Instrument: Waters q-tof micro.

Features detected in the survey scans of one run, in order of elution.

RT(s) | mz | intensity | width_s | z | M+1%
33 | 132.077 | 5.2e3 | 2 | - | -
33 | 239.108 | 3.3e3 | 2 | - | -
33 | 118.087 | 7.0e3 | 3 | - | -
33 | 258.113 | 2.2e3 | 2 | - | -
34 | 241.155 | 3.6e3 | 3 | - | -
34 | 265.113 | 1.6e3 | 2 | - | -
34 | 232.155 | 1.1e4 | 3 | 1 | 12
34 | 162.113 | 5.8e3 | 4 | 1 | 11
34 | 144.049 | 2.8e3 | 2 | 1 | 18
34 | 131.118 | 2.7e3 | 2 | - | -
34 | 156.042 | 1.4e3 | 2 | - | -
34 | 116.071 | 9.5e3 | 4 | - | -
34 | 122.072 | 8.3e3 | 2 | 1 | 10
34 | 187.097 | 1.8e3 | 2 | - | -
34 | 146.118 | 1.8e3 | 2 | - | -
34 | 89.060 | 1.8e3 | 2 | - | -
34 | 160.035 | 1.6e3 | 2 | - | -
34 | 305.157 | 1.3e3 | 2 | - | -
34 | 195.123 | 1.3e3 | 3 | - | -
34 | 239.150 | 2.9e3 | 3 | 1 | 16
34 | 261.132 | 2.8e3 | 2 | - | -
34 | 173.081 | 2.0e3 | 3 | - | -
34 | 327.201 | 1.9e3 | 3 | 1 | 17
34 | 260.186 | 7.0e3 | 2 | 1 | 14
34 | 202.181 | 3.7e3 | 2 | 1 | 17
34 | 133.086 | 3.3e3 | 3 | - | -
34 | 277.105 | 2.9e3 | 2 | - | -
34 | 283.175 | 2.4e3 | 3 | 1 | 21
34 | 321.131 | 2.4e3 | 2 | - | -
34 | 217.106 | 1.9e3 | 3 | - | -
34 | 85.029 | 1.4e3 | 3 | - | -
35 | 298.098 | 1.8e3 | 2 | - | -
35 | 170.082 | 1.8e3 | 2 | - | -
35 | 136.062 | 1.7e3 | 3 | - | -
35 | 202.180 | 3.4e3 | 2 | 1 | 18
35 | 152.071 | 2.8e3 | 2 | - | -
36 | 585.374 | 1.8e3 | 2 | 1 | 24
36 | 288.219 | 2.0e3 | 2 | - | -
37 | 302.197 | 1.7e3 | 3 | - | -
37 | 485.358 | 5.5e3 | 3 | 1 | 31
37 | 120.082 | 2.6e3 | 6 | - | -
37 | 243.183 | 3.2e3 | 2 | 2 | 22
37 | 193.138 | 1.8e3 | 3 | - | -
37 | 443.235 | 1.4e3 | 2 | - | -
38 | 226.180 | 1.6e3 | 1 | - | -
38 | 186.222 | 4.1e3 | 3 | 1 | 19
38 | 266.153 | 1.4e3 | 1 | - | -
39 | 250.178 | 2.9e3 | 4 | - | -
39 | 228.195 | 1.5e3 | 3 | - | -
39 | 175.148 | 1.5e3 | 3 | - | -
40 | 376.260 | 1.9e3 | 2 | - | -
41 | 263.082 | 8.9e3 | 2 | 1 | 25
41 | 471.306 | 3.0e3 | 2 | 1 | 26
41 | 119.085 | 1.6e3 | 2 | - | -
41 | 415.213 | 4.2e3 | 3 | - | -
41 | 471.309 | 3.2e3 | 2 | 1 | 25
42 | 460.264 | 1.4e3 | 2 | - | -
43 | 120.084 | 3.0e3 | 2 | - | -
45 | 240.232 | 2.5e3 | 5 | 1 | 28
45 | 365.274 | 1.6e3 | 2 | 1 | 13
45 | 381.250 | 1.5e3 | 2 | - | -
46 | 478.322 | 4.6e3 | 3 | 1 | 47
46 | 280.138 | 3.1e3 | 3 | 1 | 14
47 | 200.237 | 2.5e3 | 3 | 1 | 13
47 | 301.285 | 2.1e3 | 3 | 1 | 23
47 | 452.322 | 1.0e4 | 3 | 1 | 23
47 | 317.197 | 7.0e3 | 3 | 1 | 18
47 | 435.295 | 5.9e3 | 3 | 1 | 21
48 | 505.222 | 3.9e3 | 3 | - | -
48 | 550.278 | 2.4e3 | 2 | 1 | 39
48 | 480.353 | 1.9e3 | 2 | - | -
48 | 457.275 | 1.4e3 | 2 | 1 | 21
50 | 214.253 | 2.8e3 | 2 | - | -
50 | 526.359 | 3.2e3 | 3 | 2 | 80
50 | 274.274 | 1.9e3 | 3 | 1 | 24
51 | 654.302 | 2.1e3 | 4 | - | -
51 | 317.193 | 1.5e3 | 2 | - | -
51 | 675.281 | 3.5e3 | 2 | 1 | 34
51 | 711.353 | 3.7e3 | 4 | 1 | 50
51 | 249.186 | 1.6e3 | 2 | - | -
51 | 556.441 | 1.5e3 | 3 | 1 | 34
51 | 230.248 | 3.3e3 | 4 | 1 | 14
51 | 512.415 | 3.1e3 | 3 | 1 | 27
51 | 424.362 | 1.5e3 | 4 | 1 | 27
52 | 698.355 | 5.7e3 | 3 | 1 | 36
52 | 653.299 | 5.3e3 | 4 | - | -
52 | 697.335 | 1.9e3 | 3 | - | -
52 | 363.311 | 1.6e3 | 3 | - | -
52 | 468.388 | 2.9e3 | 4 | 1 | 25
53 | 372.312 | 3.4e3 | 2 | - | -
54 | 301.141 | 5.5e3 | 3 | - | -
54 | 129.055 | 2.3e3 | 2 | - | -
54 | 281.174 | 1.4e3 | 2 | - | -
56 | 249.111 | 1.6e3 | 2 | 1 | 22
56 | 535.286 | 1.4e3 | 3 | - | -
56 | 448.342 | 4.3e3 | 3 | - | -
56 | 534.285 | 3.8e3 | 3 | - | -
56 | 369.170 | 2.6e3 | 3 | 1 | 26
56 | 105.070 | 2.1e3 | 2 | - | -
57 | 494.322 | 2.5e3 | 4 | 1 | 29
